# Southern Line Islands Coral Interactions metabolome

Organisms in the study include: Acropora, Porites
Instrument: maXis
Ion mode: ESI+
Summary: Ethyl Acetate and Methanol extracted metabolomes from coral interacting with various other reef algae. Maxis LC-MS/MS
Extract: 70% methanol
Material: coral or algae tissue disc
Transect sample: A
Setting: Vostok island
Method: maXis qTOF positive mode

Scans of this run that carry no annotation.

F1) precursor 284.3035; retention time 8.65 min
Mass	I(rel)
95.0838	633
97.0646	658
102.0914	645
103.0958	572
121.8939	694
125.0921	999
130.1236	633
173.1318	658
182.1047	572
186.1897	585

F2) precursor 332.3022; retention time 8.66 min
Mass	I(rel)
105.0891	999
107.0837	921
122.1027	979
163.1095	862
164.1024	725
225.1490	979
231.0285	764
241.2586	862
273.1504	822
330.2707	764

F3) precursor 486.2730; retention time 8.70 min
Mass	I(rel)
109.1024	329
313.1424	346
314.1480	416
331.2299	329
338.1920	312
341.7480	312
347.1483	999
445.2639	370
483.5313	358
484.3649	329

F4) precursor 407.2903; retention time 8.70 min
Mass	I(rel)
93.0788	702
93.1268	716
97.1058	648
113.0023	648
118.0376	756
123.1165	999
155.0123	742
165.1673	661
193.1060	729
295.1530	904

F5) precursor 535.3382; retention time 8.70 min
Mass	I(rel)
195.0636	631
211.0668	701
213.0747	999
363.1811	468
375.3291	468
423.2148	808
477.3271	446
532.3807	553
533.3057	545
533.3411	957

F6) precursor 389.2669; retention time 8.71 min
Mass	I(rel)
135.0507	756
160.9510	681
236.1723	832
251.1201	726
270.8263	666
309.2082	817
355.2121	681
371.2312	726
386.7041	772
387.2683	999

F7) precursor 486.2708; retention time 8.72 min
Mass	I(rel)
193.0813	400
266.1176	661
313.1476	500
335.2431	630
347.1451	999
349.1515	638
349.6548	722
353.2435	569
405.7755	492
483.5319	653

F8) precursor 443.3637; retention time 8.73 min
Mass	I(rel)
105.0810	198
123.0768	217
125.1300	222
135.0533	203
231.0135	217
233.2210	198
276.1257	251
310.1086	212
331.2338	217
441.3499	999

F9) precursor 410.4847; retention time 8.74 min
Mass	I(rel)
95.0861	445
109.1201	527
111.1146	508
135.0740	645
159.0730	545
186.2233	799
214.2464	999
242.2846	536
353.2834	763
408.4101	490

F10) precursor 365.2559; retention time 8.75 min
Mass	I(rel)
114.0947	537
135.1156	999
137.0986	494
142.0789	494
149.0265	612
167.0632	559
182.1076	548
320.0500	505
363.1755	505
363.2086	666

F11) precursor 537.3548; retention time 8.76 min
Mass	I(rel)
191.1476	464
204.1393	762
205.1339	613
213.0734	999
276.1166	578
475.3025	587
477.3123	491
478.3244	482
520.5665	648
535.3242	885

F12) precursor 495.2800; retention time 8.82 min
Mass	I(rel)
112.1091	699
116.0524	714
137.0985	714
139.0748	728
191.1172	771
256.2940	671
289.0834	985
433.3366	714
454.2093	685
493.2976	999

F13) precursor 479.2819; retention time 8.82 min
Mass	I(rel)
106.0708	724
121.0494	739
153.0561	681
157.0183	767
193.1947	695
222.1163	767
236.1786	681
295.1794	985
465.5067	999
477.2904	999

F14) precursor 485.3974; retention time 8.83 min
Mass	I(rel)
241.2649	725
243.0303	698
258.2811	903
294.0589	821
316.1683	848
404.2214	739
442.3011	753
464.5130	821
482.5307	848
483.5317	999

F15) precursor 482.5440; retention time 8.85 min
Mass	I(rel)
86.0968	601
140.9638	533
193.0898	514
226.2455	514
240.2769	844
254.2950	737
255.2884	543
258.2787	630
464.5142	999
480.3233	505

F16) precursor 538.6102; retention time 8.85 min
Mass	I(rel)
109.1076	261
155.1032	229
181.0831	313
309.1597	219
309.2892	238
495.2613	406
520.5766	313
535.3470	266
536.5757	691
536.6152	999

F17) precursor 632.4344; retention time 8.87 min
Mass	I(rel)
226.9512	341
251.0901	999
269.1030	355
325.1550	420
381.2256	406
520.2905	318
575.3506	789
576.3729	308
630.4012	551
630.5160	299

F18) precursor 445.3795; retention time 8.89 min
Mass	I(rel)
109.0160	281
141.0585	287
205.1166	293
233.1206	318
337.1571	424
357.2596	318
389.1190	287
401.3702	293
443.2482	500
443.3508	999

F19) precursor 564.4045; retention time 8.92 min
Mass	I(rel)
123.1164	325
209.1064	306
229.0149	306
377.2091	306
392.2332	468
482.3936	724
483.3862	369
504.3637	999
520.5809	531
561.4695	362

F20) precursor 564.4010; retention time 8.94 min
Mass	I(rel)
226.9518	845
280.1104	783
362.8723	752
370.2599	834
392.2390	824
503.3347	999
504.3737	875
520.5788	783
561.3168	772
561.3632	742

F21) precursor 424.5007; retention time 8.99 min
Mass	I(rel)
109.1040	670
111.0797	588
125.1322	999
157.1135	635
171.1160	799
175.9982	576
183.1151	635
201.1115	588
300.0138	635
405.3788	600

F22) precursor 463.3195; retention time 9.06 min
Mass	I(rel)
111.0833	363
139.0352	356
164.0390	370
194.0952	356
351.1767	999
400.3618	342
461.2774	398
461.3307	468
461.3506	370
461.3606	377

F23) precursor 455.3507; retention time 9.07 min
Mass	I(rel)
139.0385	92
153.0537	999
154.0560	126
155.0598	101
169.0269	148
169.0916	94
171.0648	125
193.0872	107
319.1608	99
345.9155	90

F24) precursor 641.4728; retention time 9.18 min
Mass	I(rel)
251.1337	326
262.1436	289
279.1405	329
280.1559	311
335.1884	282
477.3193	999
478.3194	904
498.4726	326
639.4234	329
639.5083	388

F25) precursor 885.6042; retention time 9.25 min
Mass	I(rel)
413.2650	379
414.2652	54
415.2703	40
438.4958	42
492.3376	48
493.2873	39
495.2989	999
496.3003	373
497.3022	61
515.4073	44

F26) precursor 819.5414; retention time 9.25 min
Mass	I(rel)
184.0726	158
391.2787	161
413.2603	118
429.2411	999
430.2410	328
438.5122	158
451.3759	126
452.3729	138
510.5661	117
817.4882	517

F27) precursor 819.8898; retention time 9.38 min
Mass	I(rel)
184.0723	36
480.5147	107
481.2708	35
482.5288	999
483.5327	539
484.5386	103
486.3551	714
487.3559	165
817.5005	37
817.5750	33

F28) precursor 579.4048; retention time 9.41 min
Mass	I(rel)
83.8694	248
281.1727	431
321.2094	296
335.1834	341
338.3391	264
465.2492	293
466.2415	289
576.4680	301
577.3735	999
577.4360	321

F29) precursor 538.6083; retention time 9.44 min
Mass	I(rel)
256.2240	123
269.2501	169
320.2671	153
487.2475	150
495.2585	126
498.3106	132
520.5729	373
535.3351	212
536.4152	129
536.5751	999

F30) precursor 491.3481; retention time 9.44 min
Mass	I(rel)
109.1004	474
251.0384	415
279.1336	415
333.1927	599
379.2141	740
478.4699	400
488.4178	718
489.2871	385
489.3787	999
489.4360	674

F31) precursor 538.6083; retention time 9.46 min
Mass	I(rel)
135.0533	80
179.0720	122
228.2030	90
285.2949	94
286.3157	101
492.5434	97
495.2657	116
520.5922	90
536.3478	93
536.5771	999

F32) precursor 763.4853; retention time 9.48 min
Mass	I(rel)
216.9262	360
226.9513	392
288.9205	480
372.1598	386
424.1296	360
425.3297	468
425.3579	519
760.5038	999
761.5212	607
761.5956	360

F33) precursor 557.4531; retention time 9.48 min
Mass	I(rel)
123.0418	202
150.1062	210
221.0443	277
222.8026	240
284.2943	999
285.2961	782
345.2706	202
554.3663	254
555.4133	299
555.4455	531

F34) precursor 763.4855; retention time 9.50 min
Mass	I(rel)
184.0725	414
226.9527	490
247.8257	344
273.1701	375
422.8667	477
481.2600	382
482.5314	356
760.4906	522
761.4911	999
761.5876	827

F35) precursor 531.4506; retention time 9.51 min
Mass	I(rel)
158.9607	278
201.8657	182
352.3578	371
398.3567	207
458.8060	196
473.3948	207
528.5526	196
529.2206	185
529.4520	842
531.4427	999

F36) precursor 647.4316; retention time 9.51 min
Mass	I(rel)
209.0864	456
284.2979	696
403.2854	432
446.8920	432
585.5276	424
602.5867	424
644.4821	631
644.7553	416
645.5053	847
645.5534	999

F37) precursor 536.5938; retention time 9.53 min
Mass	I(rel)
217.1754	335
254.2833	515
275.1573	317
277.1550	317
282.3141	465
407.3886	323
410.3426	348
520.5839	999
534.3953	434
534.4942	478

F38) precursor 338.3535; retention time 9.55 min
Mass	I(rel)
107.0885	999
109.1024	505
111.1230	525
114.0882	505
123.1143	803
135.0045	464
158.1504	525
227.2534	494
228.0282	535
270.2993	535

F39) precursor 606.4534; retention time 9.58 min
Mass	I(rel)
276.1563	241
281.1351	270
315.1862	208
317.2922	222
322.1634	999
323.1640	226
434.2896	346
493.2910	281
546.4120	248
604.5016	328

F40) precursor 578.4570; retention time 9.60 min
Mass	I(rel)
109.0990	666
137.0625	749
226.9458	832
290.8587	666
333.2755	654
352.8374	690
540.8418	678
575.4297	666
575.4978	999
576.3671	927

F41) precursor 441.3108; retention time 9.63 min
Mass	I(rel)
123.0369	80
137.1333	88
153.1643	88
179.1343	84
214.2550	77
243.2859	76
270.3188	99
315.1573	109
438.5024	999
439.5053	644

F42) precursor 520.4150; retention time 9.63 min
Mass	I(rel)
190.1180	188
191.1052	208
233.1278	122
233.1880	141
237.1138	117
250.1417	999
251.1454	317
278.1373	280
362.2775	136
488.8474	113

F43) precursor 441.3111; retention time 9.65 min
Mass	I(rel)
186.2183	95
213.1060	108
274.2404	99
325.3340	95
347.1968	97
373.1923	99
387.2878	97
438.5039	909
439.2882	123
439.5055	999

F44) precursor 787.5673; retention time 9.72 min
Mass	I(rel)
157.1063	319
164.0901	319
242.9208	408
432.2220	343
453.7480	331
466.5325	999
467.5409	544
655.4239	290
757.9374	367
785.5864	325

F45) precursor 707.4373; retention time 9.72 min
Mass	I(rel)
279.0876	158
293.1353	231
398.2263	158
466.5367	999
467.5340	611
488.3078	164
651.5621	169
704.4521	353
704.5753	149
705.4523	202

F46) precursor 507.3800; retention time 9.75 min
Mass	I(rel)
254.2853	423
258.2781	308
277.1772	194
283.3143	189
393.2201	360
394.2306	175
441.2861	162
492.5542	520
493.5570	164
505.3360	999

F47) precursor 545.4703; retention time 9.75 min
Mass	I(rel)
157.1808	344
185.1388	404
457.4334	688
483.4535	397
527.4423	893
528.4566	450
543.3987	437
543.4185	999
543.4457	516
543.5125	476

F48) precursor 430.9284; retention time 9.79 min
Mass	I(rel)
90.9784	175
149.0247	172
158.9642	454
226.9484	999
227.9512	185
277.1828	150
286.1663	150
387.2164	160
429.3250	219
429.3631	163

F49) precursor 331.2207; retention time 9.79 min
Mass	I(rel)
107.0773	612
139.0933	999
155.0418	596
161.0543	725
165.1159	660
213.2450	854
231.0825	677
240.2699	693
263.1284	628
329.1317	612

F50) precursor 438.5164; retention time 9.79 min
Mass	I(rel)
110.0970	610
125.0963	571
143.0862	661
145.0187	700
173.8576	636
214.2498	999
267.0527	778
293.1783	649
373.2107	610
404.2325	623

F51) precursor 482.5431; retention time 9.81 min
Mass	I(rel)
254.2808	235
255.2875	59
256.2621	67
258.2752	53
282.3158	67
283.3163	60
441.2932	114
464.5167	167
465.5192	104
480.5088	999

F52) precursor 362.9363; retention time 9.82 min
Mass	I(rel)
158.9625	714
195.1155	193
226.9458	235
291.2007	239
360.2296	224
360.6892	208
361.1675	297
361.1780	417
361.2300	671
361.2666	999

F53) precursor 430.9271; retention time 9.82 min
Mass	I(rel)
123.1092	369
158.9602	487
161.0941	420
174.1432	403
226.9505	999
229.0711	369
261.1393	403
293.1279	386
346.2758	378
429.2872	521

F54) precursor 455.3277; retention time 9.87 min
Mass	I(rel)
109.1178	276
139.9609	241
153.0879	266
173.0583	271
228.2745	266
253.1014	280
292.1163	246
389.3542	246
452.5187	684
453.5219	999

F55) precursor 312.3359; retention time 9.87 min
Mass	I(rel)
98.0987	749
154.9949	999
164.0768	615
197.1120	711
226.1325	615
256.1695	730
266.2860	884
288.1532	519
288.8936	538
296.2400	711

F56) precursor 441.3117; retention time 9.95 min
Mass	I(rel)
297.1693	270
315.1507	281
331.2154	356
342.0388	275
359.2184	270
372.1633	459
381.2363	292
387.2680	270
438.5002	853
439.5045	999

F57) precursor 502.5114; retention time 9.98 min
Mass	I(rel)
135.0435	552
158.9639	971
205.1195	466
237.1523	561
251.3159	533
292.2494	514
417.3199	485
486.3955	456
499.4471	485
500.5143	999

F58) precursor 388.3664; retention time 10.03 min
Mass	I(rel)
107.0843	881
137.9243	960
149.0221	901
169.0131	999
169.0493	862
179.1138	842
184.8852	960
329.1945	979
369.1649	862
373.3373	920

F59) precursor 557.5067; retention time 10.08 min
Mass	I(rel)
138.0910	654
165.1662	666
226.9489	974
283.1153	728
286.2990	728
289.1450	666
363.2936	666
499.3962	999
554.8693	740
555.4518	740

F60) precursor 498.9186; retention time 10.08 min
Mass	I(rel)
158.9648	999
226.9520	647
243.2864	192
331.2345	195
344.2592	185
479.2985	185
495.5698	517
496.5672	599
497.3110	185
497.4132	192

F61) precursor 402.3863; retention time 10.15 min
Mass	I(rel)
132.0799	128
133.0795	90
133.0930	92
150.0907	999
151.0975	207
199.1800	84
229.2021	77
304.2102	79
340.1718	84
345.2291	80

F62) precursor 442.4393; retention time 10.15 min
Mass	I(rel)
109.1076	463
116.0698	872
123.1122	690
252.2678	944
270.2827	736
275.2402	481
301.1837	463
312.2934	999
313.2935	527
399.2432	926

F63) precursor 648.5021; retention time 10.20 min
Mass	I(rel)
226.9514	352
242.9333	316
286.1446	946
304.1535	390
322.1660	573
350.1584	390
378.2272	999
406.2194	467
462.2775	278
646.5421	260

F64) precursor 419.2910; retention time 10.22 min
Mass	I(rel)
109.1016	638
158.9632	916
176.0904	722
177.0611	680
193.1005	652
235.0938	680
240.2024	652
307.1432	638
417.2434	999
417.3887	791

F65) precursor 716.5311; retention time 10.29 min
Mass	I(rel)
209.0718	304
226.9481	999
279.0801	412
279.1554	448
335.2129	304
336.2182	391
363.2506	422
494.5657	422
495.5620	299
714.6408	304

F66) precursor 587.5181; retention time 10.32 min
Mass	I(rel)
137.0568	270
182.9764	308
222.1137	270
433.2860	383
499.4813	616
514.4029	275
548.4477	275
584.3432	308
585.4875	999
585.5579	297

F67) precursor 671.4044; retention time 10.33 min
Mass	I(rel)
158.9633	332
226.9504	999
297.0941	283
625.4880	273
668.5345	336
668.5840	327
669.3994	288
669.4819	273
669.5360	497
669.5793	824

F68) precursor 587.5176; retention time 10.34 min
Mass	I(rel)
192.8223	339
291.1527	470
498.4773	464
499.4912	881
525.4094	490
556.8432	326
562.3707	339
569.4925	692
570.4875	986
585.4854	999

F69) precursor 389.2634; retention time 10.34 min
Mass	I(rel)
123.0332	387
126.0652	405
135.0075	396
147.0425	387
149.0185	422
229.8513	508
287.1487	422
301.1780	387
343.1815	422
387.2177	999

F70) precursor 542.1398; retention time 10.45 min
Mass	I(rel)
123.0462	351
123.1191	344
158.9629	562
191.1810	357
285.3233	390
381.2103	357
538.5877	556
538.6029	529
539.5933	999
540.5962	490

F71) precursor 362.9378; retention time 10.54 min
Mass	I(rel)
126.0957	220
158.9615	749
226.9472	297
257.1995	190
277.1747	336
303.1553	267
305.1407	215
361.1541	284
361.2298	999
361.2693	921

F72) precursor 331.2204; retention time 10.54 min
Mass	I(rel)
119.0387	892
123.0789	999
191.0812	678
210.1265	571
214.1210	767
228.0791	624
231.1433	678
254.0618	642
267.1637	731
316.1907	624

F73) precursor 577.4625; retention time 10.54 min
Mass	I(rel)
166.0688	536
207.1453	463
282.3186	990
284.2995	536
385.2767	500
473.3675	581
520.5997	509
536.5708	481
575.3763	962
575.4336	999

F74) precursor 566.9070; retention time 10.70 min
Mass	I(rel)
158.9649	237
226.9504	999
278.1802	89
282.3157	139
501.4704	89
510.5589	125
521.5878	169
563.3684	141
564.3834	237
565.3569	107

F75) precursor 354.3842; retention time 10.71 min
Mass	I(rel)
98.0950	607
112.1071	580
113.0913	634
120.0835	648
173.0534	769
237.1494	715
256.0935	715
282.1579	999
284.3251	715
298.3035	904

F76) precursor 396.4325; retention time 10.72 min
Mass	I(rel)
102.9147	561
121.0596	469
121.0991	550
125.0958	999
158.1545	907
167.0621	550
170.9692	469
173.1688	673
207.1128	612
394.3244	581

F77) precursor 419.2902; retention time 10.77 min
Mass	I(rel)
140.0505	643
162.0133	540
233.1145	551
238.1064	540
291.1241	586
301.1696	586
361.2330	666
361.2788	643
417.2508	689
417.2885	999

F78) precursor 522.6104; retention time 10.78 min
Mass	I(rel)
99.1187	144
123.1209	159
180.1493	150
181.0815	229
256.2748	150
270.3163	243
321.0260	153
410.4515	156
520.4035	195
520.5806	999

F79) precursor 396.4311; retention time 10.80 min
Mass	I(rel)
121.0643	130
123.0411	125
129.0900	122
140.1373	135
154.1557	191
171.0581	128
172.1687	999
173.1743	287
311.2792	130
351.2460	122

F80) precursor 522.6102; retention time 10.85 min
Mass	I(rel)
123.0414	223
193.0839	113
195.0997	133
205.1535	118
221.1234	123
237.1490	110
280.1750	133
285.2214	115
519.3970	193
520.5786	999

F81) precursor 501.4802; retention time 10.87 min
Mass	I(rel)
226.9415	926
279.2098	650
321.2400	553
405.3504	674
441.4055	602
442.4138	577
483.4280	577
498.5818	662
499.3534	999
499.4066	565

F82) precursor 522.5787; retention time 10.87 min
Mass	I(rel)
152.0432	281
270.3173	357
278.1798	257
279.1400	243
283.3221	233
335.2337	238
421.3046	271
486.4742	228
520.5797	999
520.9022	238

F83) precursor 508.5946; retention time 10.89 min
Mass	I(rel)
254.2879	634
256.2671	500
282.3107	615
284.2927	649
285.2946	283
396.4209	500
492.5522	485
505.3382	596
506.3326	764
506.5592	999

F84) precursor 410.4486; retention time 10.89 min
Mass	I(rel)
123.1211	505
149.0665	662
155.0968	561
158.1532	999
163.1123	595
186.1873	595
210.1182	595
245.1169	505
261.1667	494
349.2138	539

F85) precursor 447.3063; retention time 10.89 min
Mass	I(rel)
123.0438	557
291.1176	442
291.1889	647
319.1853	926
347.1823	450
375.2255	434
389.2272	631
445.2490	753
445.2907	999
445.3613	794

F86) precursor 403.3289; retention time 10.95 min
Mass	I(rel)
138.1026	621
149.1467	609
163.0756	682
193.1257	585
237.1433	597
249.1846	633
250.1469	621
335.1395	633
401.1965	792
401.2222	999

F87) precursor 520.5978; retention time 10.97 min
Mass	I(rel)
195.0973	986
212.1398	831
240.0918	805
270.3117	934
317.1038	778
517.3015	831
517.3434	817
517.4048	870
517.4856	999
518.3668	817

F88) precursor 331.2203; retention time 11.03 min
Mass	I(rel)
139.1173	696
150.1426	785
156.1124	660
165.1037	999
180.1763	678
203.1095	946
217.1788	749
229.1420	767
290.7274	820
329.1980	696

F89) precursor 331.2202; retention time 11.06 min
Mass	I(rel)
99.0454	999
123.0768	862
123.1165	744
129.9874	686
145.0933	803
241.2757	686
265.1377	607
273.1339	646
329.1324	568
329.1807	588

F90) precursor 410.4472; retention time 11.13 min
Mass	I(rel)
126.9759	463
127.0364	427
158.1526	999
159.1158	418
159.1595	445
196.0716	472
196.0994	400
237.1403	418
275.1214	472
277.1091	500

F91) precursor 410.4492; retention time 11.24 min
Mass	I(rel)
95.0847	460
111.1252	460
156.1398	460
158.1568	964
172.1685	999
195.0891	434
204.1348	417
265.1544	495
274.1189	504
408.2537	426

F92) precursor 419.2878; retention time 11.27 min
Mass	I(rel)
158.9627	347
170.1561	395
193.0797	624
241.1725	340
359.2559	368
417.1922	527
417.2486	631
417.2979	999
417.3652	388
417.4233	416

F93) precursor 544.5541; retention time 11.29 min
Mass	I(rel)
105.0708	523
122.0984	514
226.9507	562
258.2798	485
319.2279	552
403.3097	581
471.8754	504
511.3444	485
541.4982	999
542.5432	504

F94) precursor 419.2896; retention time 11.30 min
Mass	I(rel)
129.0588	655
163.1148	566
287.1646	577
321.1475	844
361.2738	755
401.2999	877
416.4150	999
417.2486	888
417.3035	877
417.4248	933

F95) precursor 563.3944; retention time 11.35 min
Mass	I(rel)
158.9626	667
167.1430	115
226.9520	999
282.3189	350
284.2938	132
429.2802	109
510.5571	138
520.5733	134
561.3458	225
561.3646	166

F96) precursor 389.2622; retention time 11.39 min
Mass	I(rel)
122.0984	793
167.1120	632
302.1930	647
329.2379	617
332.1581	779
341.1841	720
343.2180	749
372.2318	720
374.8360	705
387.2362	999

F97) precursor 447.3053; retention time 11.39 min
Mass	I(rel)
133.1034	411
227.9562	411
317.1722	451
321.1760	419
332.3323	516
377.2676	459
418.0146	435
445.2397	830
445.2729	911
445.3232	999

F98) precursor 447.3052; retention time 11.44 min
Mass	I(rel)
109.1094	367
178.9899	356
205.1162	282
265.1145	361
359.0179	282
386.2301	282
389.2285	299
392.7386	294
445.2863	830
445.3579	999

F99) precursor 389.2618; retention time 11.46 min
Mass	I(rel)
123.0395	620
137.0940	517
152.1515	517
178.9877	528
245.8561	540
303.1941	586
329.1979	999
333.1168	563
341.2117	563
387.2229	827

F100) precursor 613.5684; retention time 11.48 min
Mass	I(rel)
193.0878	200
268.9804	186
355.0708	213
356.0769	190
359.2544	254
362.9230	186
611.3677	250
611.4229	234
611.4427	261
611.5388	999
